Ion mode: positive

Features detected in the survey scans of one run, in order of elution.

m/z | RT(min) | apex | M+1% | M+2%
732.660 | 17.17 | 4.1e1 | - | -
514.486 | 17.17 | 2.9e1 | - | -
509.443 | 17.17 | 2.4e1 | - | -
588.494 | 17.18 | 7.1e1 | - | -
621.551 | 17.18 | 7.1e1 | - | -
607.544 | 17.18 | 7.0e1 | - | -
668.567 | 17.18 | 5.8e1 | - | -
597.566 | 17.18 | 4.8e1 | - | -
146.982 | 17.18 | 3.5e1 | - | -
681.674 | 17.18 | 1.6e1 | - | -
680.620 | 17.19 | 7.0e1 | - | -
577.498 | 17.19 | 5.8e1 | - | -
586.482 | 17.19 | 5.7e1 | - | -
734.688 | 17.19 | 4.9e1 | - | -
535.464 | 17.19 | 4.4e1 | - | -
673.586 | 17.19 | 4.3e1 | - | -
587.483 | 17.19 | 4.0e1 | - | -
714.610 | 17.19 | 3.9e1 | - | -
545.427 | 17.19 | 2.9e1 | - | -
713.598 | 17.19 | 2.8e1 | - | -
602.515 | 17.20 | 7.5e1 | - | -
661.579 | 17.20 | 6.2e1 | - | -
627.509 | 17.20 | 4.8e1 | - | -
561.468 | 17.20 | 3.8e1 | - | -
422.313 | 17.20 | 3.1e1 | - | -
506.426 | 17.20 | 3.1e1 | - | -
571.441 | 17.20 | 3.1e1 | - | -
575.366 | 17.20 | 2.6e1 | - | -
468.416 | 17.20 | 2.2e1 | - | -
595.548 | 17.21 | 7.2e1 | - | -
688.598 | 17.21 | 6.4e1 | - | -
549.465 | 17.21 | 5.0e1 | - | -
575.474 | 17.21 | 4.2e1 | - | -
697.565 | 17.21 | 3.5e1 | - | -
496.445 | 17.21 | 3.2e1 | - | -
558.465 | 17.21 | 2.9e1 | - | -
557.420 | 17.21 | 2.3e1 | - | -
527.507 | 17.21 | 2.0e1 | - | -
904.678 | 17.21 | 1.6e1 | - | -
540.505 | 17.22 | 6.2e1 | 46 | -
603.510 | 17.22 | 5.8e1 | - | -
670.563 | 17.22 | 5.1e1 | - | -
129.990 | 17.22 | 5.0e1 | - | -
563.485 | 17.22 | 4.7e1 | - | -
520.440 | 17.22 | 4.5e1 | - | -
182.184 | 17.22 | 3.5e1 | - | -
528.509 | 17.22 | 2.9e1 | - | -
503.384 | 17.22 | 2.1e1 | - | -
682.579 | 17.23 | 6.2e1 | - | -
730.645 | 17.23 | 5.0e1 | - | -
801.489 | 17.23 | 3.9e1 | - | -
683.592 | 17.23 | 3.7e1 | - | -
401.915 | 17.23 | 3.1e1 | - | -
476.385 | 17.23 | 1.5e1 | - | -
659.564 | 17.23 | 5.6e1 | - | -
643.544 | 17.23 | 5.1e1 | - | -
640.534 | 17.23 | 4.5e1 | - | -
487.332 | 17.23 | 4.1e1 | - | -
519.431 | 17.23 | 3.0e1 | - | -
146.978 | 17.23 | 2.6e1 | - | -
149.024 | 17.23 | 1.2e1 | - | -
649.576 | 17.24 | 6.6e1 | - | -
536.476 | 17.24 | 6.3e1 | - | -
598.576 | 17.24 | 4.5e1 | - | -
512.478 | 17.24 | 4.2e1 | - | -
581.537 | 17.25 | 5.9e1 | - | -
560.466 | 17.25 | 5.4e1 | - | -
539.491 | 17.25 | 4.5e1 | - | -
569.527 | 17.25 | 3.8e1 | - | -
547.457 | 17.25 | 3.6e1 | - | -
712.610 | 17.25 | 3.6e1 | - | -
102.093 | 17.25 | 1.8e1 | - | -
510.464 | 17.26 | 6.0e1 | - | -
708.643 | 17.26 | 5.2e1 | - | -
273.155 | 17.26 | 5.0e1 | - | -
508.443 | 17.26 | 4.3e1 | - | -
572.467 | 17.26 | 3.6e1 | - | -
399.298 | 17.26 | 3.5e1 | - | -
571.451 | 17.26 | 3.2e1 | - | -
754.664 | 17.26 | 2.4e1 | - | -
663.587 | 17.27 | 6.6e1 | - | -
688.612 | 17.27 | 6.2e1 | - | -
589.498 | 17.27 | 6.0e1 | - | -
548.464 | 17.27 | 5.6e1 | - | -
522.457 | 17.27 | 5.2e1 | - | -
551.485 | 17.27 | 4.5e1 | - | -
362.908 | 17.27 | 4.2e1 | - | -
675.604 | 17.27 | 4.1e1 | - | -
542.524 | 17.27 | 3.5e1 | - | -
756.667 | 17.27 | 3.0e1 | - | -
703.643 | 17.27 | 2.8e1 | - | -
750.696 | 17.27 | 2.5e1 | - | -
527.399 | 17.27 | 1.3e1 | - | -
490.394 | 17.27 | 1.2e1 | - | -
672.576 | 17.28 | 6.8e1 | 70 | -
714.618 | 17.28 | 5.0e1 | - | -
546.460 | 17.28 | 4.6e1 | - | -
600.498 | 17.28 | 4.5e1 | - | -
655.539 | 17.28 | 4.2e1 | - | -
724.630 | 17.28 | 4.1e1 | - | -
